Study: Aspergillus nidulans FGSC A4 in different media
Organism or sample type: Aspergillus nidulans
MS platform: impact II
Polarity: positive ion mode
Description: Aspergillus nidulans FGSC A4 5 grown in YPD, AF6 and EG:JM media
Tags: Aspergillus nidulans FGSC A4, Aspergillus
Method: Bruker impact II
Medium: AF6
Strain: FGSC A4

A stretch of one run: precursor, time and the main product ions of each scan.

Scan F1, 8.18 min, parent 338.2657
large [above 33% of base peak]: [135.111 155.138 240.230 336.252]
medium [8-33%]: [133.095 149.948 161.127 165.123 170.112 199.144 210.218 261.218 290.206 338.263]

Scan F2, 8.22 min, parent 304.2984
large [above 33% of base peak]: [212.234]
medium [8-33%]: [213.237 304.298]

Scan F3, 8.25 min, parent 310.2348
large [above 33% of base peak]: [121.096 133.095 145.097 149.090 151.107 155.102 163.107 247.202 261.219 293.208 294.211 296.293]
medium [8-33%]: [123.111 139.106]

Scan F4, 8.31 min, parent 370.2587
large [above 33% of base peak]: [268.261]
medium [8-33%]: [121.096 135.111 269.265 282.277]
small [below 8%]: [131.081 147.111 196.089 243.207 255.229 283.262 293.209 315.108 320.253]

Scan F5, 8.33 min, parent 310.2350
large [above 33% of base peak]: [159.016 247.203]
medium [8-33%]: [133.095 135.111 145.095 147.112 149.091 177.122 193.118 229.192 275.199 291.194 293.210 308.220]

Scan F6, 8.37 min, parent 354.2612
large [above 33% of base peak]: [311.311 329.322 352.245 352.339]
medium [8-33%]: [194.112 236.123 275.199 292.225 293.210 312.315 330.326 351.233 354.261]
small [below 8%]: [294.241]

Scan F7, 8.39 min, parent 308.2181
large [above 33% of base peak]: [159.016 206.112 212.234 213.237 247.204]
medium [8-33%]: [159.113 163.107 165.122 179.140 193.118 275.201 277.214 293.210 304.298]

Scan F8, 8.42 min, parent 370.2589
large [above 33% of base peak]: [243.209 261.219 268.262 293.210 310.237 366.262 367.265 368.242]
medium [8-33%]: [177.160 194.112 278.246 292.225 320.255 321.259]

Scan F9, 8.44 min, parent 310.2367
large [above 33% of base peak]: [159.016 163.107 165.123 179.102 181.118 247.203]
medium [8-33%]: [145.095 149.090 155.102 159.112 165.087 167.056 248.206 275.199]

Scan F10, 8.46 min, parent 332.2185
large [above 33% of base peak]: [117.929 133.095 135.111 137.091 145.096 149.128 151.945 155.101 159.113 179.138 220.127 282.317 330.334 332.217]

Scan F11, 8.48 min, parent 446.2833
large [above 33% of base peak]: [354.220 446.284]
medium [8-33%]: [133.059 194.112 215.124 270.052 310.234 312.972 315.109 327.064 355.224 356.216 369.299 385.178]

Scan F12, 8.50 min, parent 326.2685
large [above 33% of base peak]: [119.081 121.097 133.095 135.076 135.112 147.112 151.107 155.103 161.128 165.123 179.139 181.118 193.155 200.124]

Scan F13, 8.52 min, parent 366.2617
large [above 33% of base peak]: [139.034 194.111 228.265 268.263 320.255 324.325]
medium [8-33%]: [147.074 196.091 210.108 244.153 318.239 321.261 363.163 366.266]

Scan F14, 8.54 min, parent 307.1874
large [above 33% of base peak]: [212.234 247.203]
medium [8-33%]: [145.096 149.091 151.071 163.107 165.123 179.138 229.192 248.207 275.198 304.299]
small [below 8%]: [131.080 172.858]

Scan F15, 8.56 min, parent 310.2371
large [above 33% of base peak]: [247.203]
medium [8-33%]: [149.092 179.139 248.206]
small [below 8%]: [131.081 145.096 163.107 191.103 275.199]

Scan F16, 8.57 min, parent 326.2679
large [above 33% of base peak]: [119.081 123.112 133.096 135.111 137.090 139.070 147.112 149.091 149.127 159.015 161.127 165.123 175.145 179.138]

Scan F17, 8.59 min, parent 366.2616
large [above 33% of base peak]: [194.111 320.255]
medium [8-33%]: [206.111 228.266 235.129 268.261 318.241 321.259 322.309 324.325 366.261]
small [below 8%]: [159.110 256.260 280.150]

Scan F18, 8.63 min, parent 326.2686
large [above 33% of base peak]: [121.095 133.095 135.111 145.095 147.112 148.927 149.090 161.127 282.278]
medium [8-33%]: [123.112 149.946 163.144 193.155 263.236]

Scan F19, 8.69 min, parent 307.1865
large [above 33% of base peak]: [212.233 247.203 304.298]
medium [8-33%]: [121.095 147.075 149.092 159.112 163.109 172.858 179.139 213.237 245.186 248.209 275.198]

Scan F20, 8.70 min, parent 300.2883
large [above 33% of base peak]: [212.234 248.987 265.018 281.050]
medium [8-33%]: [135.112 162.124 172.857 189.861 249.985 266.019 266.997 283.029 283.261 298.343]

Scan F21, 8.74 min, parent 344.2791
large [above 33% of base peak]: [133.096 147.112 161.128 175.144 245.224 263.235]
medium [8-33%]: [119.081 123.112 135.111 141.122 149.127 151.106 163.143 240.230]

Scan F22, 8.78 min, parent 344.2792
large [above 33% of base peak]: [123.111 133.096 135.111 147.112 161.128 175.144 240.229 245.223 263.234 283.261]
medium [8-33%]: [121.097 149.127 155.102 163.144]

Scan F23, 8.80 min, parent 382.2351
large [above 33% of base peak]: [151.092 180.097 194.111 195.118 208.127 210.106 280.262 290.208 336.251 341.214 365.288 378.224 379.229 380.241]

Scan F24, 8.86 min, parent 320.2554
large [above 33% of base peak]: [147.113 155.101 159.111 199.166 206.111 219.169 261.126 303.140 317.192 318.314]
medium [8-33%]: [149.091 155.034 220.177 229.846]

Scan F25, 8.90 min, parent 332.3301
large [above 33% of base peak]: [240.266]
medium [8-33%]: [241.269 332.331]

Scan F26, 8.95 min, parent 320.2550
large [above 33% of base peak]: [155.100 193.010 209.115 219.172 227.801 242.796 255.230 303.139 307.224 317.192 318.195 318.317 320.255]
medium [8-33%]: [181.044]

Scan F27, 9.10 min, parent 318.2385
large [above 33% of base peak]: [121.097 219.171 255.229 270.241 271.245 315.176 318.238]
medium [8-33%]: [131.925 155.104 187.108 226.212 256.261 303.137 316.181]

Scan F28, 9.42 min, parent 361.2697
large [above 33% of base peak]: [116.047 194.111 318.239 320.255 358.347]
medium [8-33%]: [121.096 141.915 147.113 159.113 268.298 317.225 319.242 359.202 359.350]

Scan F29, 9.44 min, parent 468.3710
large [above 33% of base peak]: [170.113 172.128 173.074 180.094 194.112 263.235 277.215 280.261 282.277 316.288 318.240 322.271 336.248 385.180]

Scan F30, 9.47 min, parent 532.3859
large [above 33% of base peak]: [318.239]
medium [8-33%]: [194.112 206.111 208.128 209.114 220.127 233.186 277.215 319.243 364.245]
small [below 8%]: [177.108 249.180 366.262 385.179]

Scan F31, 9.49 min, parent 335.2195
large [above 33% of base peak]: [206.112 220.127 240.265]
medium [8-33%]: [158.957 192.096 194.111 221.131 278.247 331.209 332.212 332.330 333.332]
small [below 8%]: [207.115 296.330]

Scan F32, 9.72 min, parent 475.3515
large [above 33% of base peak]: [194.111 196.090 318.239 473.346]
medium [8-33%]: [197.094 319.239 320.255 336.251 473.308 475.347]
small [below 8%]: [156.098 290.207 292.223 302.245]

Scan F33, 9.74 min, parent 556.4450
large [above 33% of base peak]: [133.081 177.107 194.112 201.109 283.262 311.293 318.239 371.227 385.177]
medium [8-33%]: [220.127 270.240 312.296 320.255 366.260]

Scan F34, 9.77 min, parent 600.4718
large [above 33% of base peak]: [215.124 311.293 318.239]
medium [8-33%]: [133.080 177.108 194.110 216.129 227.197 290.206 302.263 312.297 319.242 320.256 357.146]

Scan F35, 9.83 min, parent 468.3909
large [above 33% of base peak]: [133.081 155.102 170.113 177.107 194.111 245.223 280.262 283.173 368.353]
medium [8-33%]: [263.234 279.229 311.292 318.240 466.499]

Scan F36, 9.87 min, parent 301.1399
large [above 33% of base peak]: [212.234]
medium [8-33%]: [109.095 133.096 139.106 147.112 172.858 213.236]
small [below 8%]: [119.081 121.097 148.115 161.127 170.121 256.260 298.307]

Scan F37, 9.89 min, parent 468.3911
large [above 33% of base peak]: [170.113 194.111 227.197 301.140]
medium [8-33%]: [133.081 155.102 172.129 245.224 263.234 280.262 283.172 318.239 368.351 466.500]

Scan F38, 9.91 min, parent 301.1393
large [above 33% of base peak]: [212.234]
medium [8-33%]: [133.095 147.074 147.111 161.126 172.857 213.237 256.258 298.310 298.346]
small [below 8%]: [172.026 184.136 190.868 191.140]

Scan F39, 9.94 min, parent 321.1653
large [above 33% of base peak]: [156.134 215.886 219.171 226.213 303.140 318.240 318.314 319.244]
medium [8-33%]: [121.096 147.112 149.018 167.913 186.216 284.296]

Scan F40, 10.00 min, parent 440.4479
large [above 33% of base peak]: [440.447]
medium [8-33%]: [157.117 227.198 385.178 437.237]
small [below 8%]: [118.080 139.107 170.150 228.202 252.063 311.295 351.185 382.255 438.244]

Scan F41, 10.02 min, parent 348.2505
large [above 33% of base peak]: [119.080 133.096 161.127 175.143 217.192 227.198 247.075 259.202 291.067 302.243 303.247 346.347]
medium [8-33%]: [147.112 171.112]

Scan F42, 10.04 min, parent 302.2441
large [above 33% of base peak]: [212.233]
medium [8-33%]: [137.090 172.856 213.238]
small [below 8%]: [123.112 140.983 158.007 167.992 184.135 200.865 247.076]

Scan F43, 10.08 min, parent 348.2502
large [above 33% of base peak]: [247.076 302.243 346.346]
medium [8-33%]: [189.161 194.111 222.109 222.145 227.196 236.122 265.087 276.151 291.068 303.247 346.271]

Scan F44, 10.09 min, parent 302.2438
large [above 33% of base peak]: [212.234]
medium [8-33%]: [163.144 189.860 200.863 213.236]
small [below 8%]: [128.867 143.080 149.128 180.864 185.128 187.071 198.873 217.193 298.309]

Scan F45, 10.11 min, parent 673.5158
large [above 33% of base peak]: [302.244]
medium [8-33%]: [303.247 348.250]
small [below 8%]: [346.271]

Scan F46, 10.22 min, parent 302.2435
large [above 33% of base peak]: [212.234]
medium [8-33%]: [149.127 190.869 213.237]
small [below 8%]: [128.868 135.110 173.128 175.144 189.863 206.965 218.112 219.171 228.051 300.323]

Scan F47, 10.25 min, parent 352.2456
large [above 33% of base peak]: [194.111]
medium [8-33%]: [150.084 210.107 349.182]
small [below 8%]: [165.107 166.113 195.115 222.143 236.122 352.244]

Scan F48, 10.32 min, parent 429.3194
large [above 33% of base peak]: [429.320]
medium [8-33%]: [311.293]
small [below 8%]: [298.309 312.297 324.326 325.328 339.325 354.373 355.377 388.083 390.080 425.456 426.460 427.304]

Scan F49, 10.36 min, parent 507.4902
large [above 33% of base peak]: [254.246 268.298]
medium [8-33%]: [219.207 237.218 239.233 255.249 256.261 266.282 269.301 504.516]
small [below 8%]: [220.210 267.286 318.238 505.519]

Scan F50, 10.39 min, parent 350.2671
large [above 33% of base peak]: [194.111]
medium [8-33%]: [150.083 155.102 165.109 195.115 210.106 236.122]
small [below 8%]: [172.129 192.096 276.155 302.244 304.259 346.345]

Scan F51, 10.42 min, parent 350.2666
large [above 33% of base peak]: [194.111]
medium [8-33%]: [150.084 155.101 165.109 210.106 236.122 248.124 302.244 304.260 346.348]
small [below 8%]: [151.091 156.104 180.095 195.115]

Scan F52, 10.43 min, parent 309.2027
large [above 33% of base peak]: [155.101 247.203]
medium [8-33%]: [121.095 133.097 147.112 149.092 165.123 169.117 179.138 181.118 212.233 213.238 233.186 268.299]

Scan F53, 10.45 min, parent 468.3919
large [above 33% of base peak]: [283.174 451.365]
medium [8-33%]: [177.108 280.262 284.177 452.369 468.391]
small [below 8%]: [133.081 188.124 257.245 309.203 453.371 465.381 466.502]

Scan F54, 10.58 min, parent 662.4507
large [above 33% of base peak]: [133.081 177.108 247.203 291.230 318.239 551.331]
medium [8-33%]: [205.103 220.128 302.243 334.234 336.250 343.132 366.262 495.268]

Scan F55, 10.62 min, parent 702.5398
large [above 33% of base peak]: [133.080 177.108 194.111 247.203 291.230 302.244 311.125 318.240 343.132 364.247 366.261]
medium [8-33%]: [205.104 221.136 336.251]

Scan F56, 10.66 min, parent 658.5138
large [above 33% of base peak]: [133.081 177.108 291.231 302.245 318.239 366.262 495.268 551.331]
medium [8-33%]: [220.127 247.203 332.220 334.235 343.131 364.247]

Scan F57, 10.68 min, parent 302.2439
large [above 33% of base peak]: [212.234]
medium [8-33%]: [213.238 242.246 282.280 283.260]
small [below 8%]: [111.114 184.857]

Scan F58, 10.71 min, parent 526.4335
large [above 33% of base peak]: [133.080 177.108 327.200]
medium [8-33%]: [194.111 221.135 239.146 247.203 283.173 291.230 328.204]
small [below 8%]: [165.086 178.111 195.118 359.205]

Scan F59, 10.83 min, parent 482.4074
large [above 33% of base peak]: [480.516]
medium [8-33%]: [133.080 177.108 283.174 343.132]
small [below 8%]: [165.086 194.111 195.119 239.146 247.204 291.230]

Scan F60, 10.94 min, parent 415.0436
large [above 33% of base peak]: [116.048 172.111]
medium [8-33%]: [173.114 229.970 239.966 241.964 413.324 415.043]
small [below 8%]: [211.959 231.967 413.288]
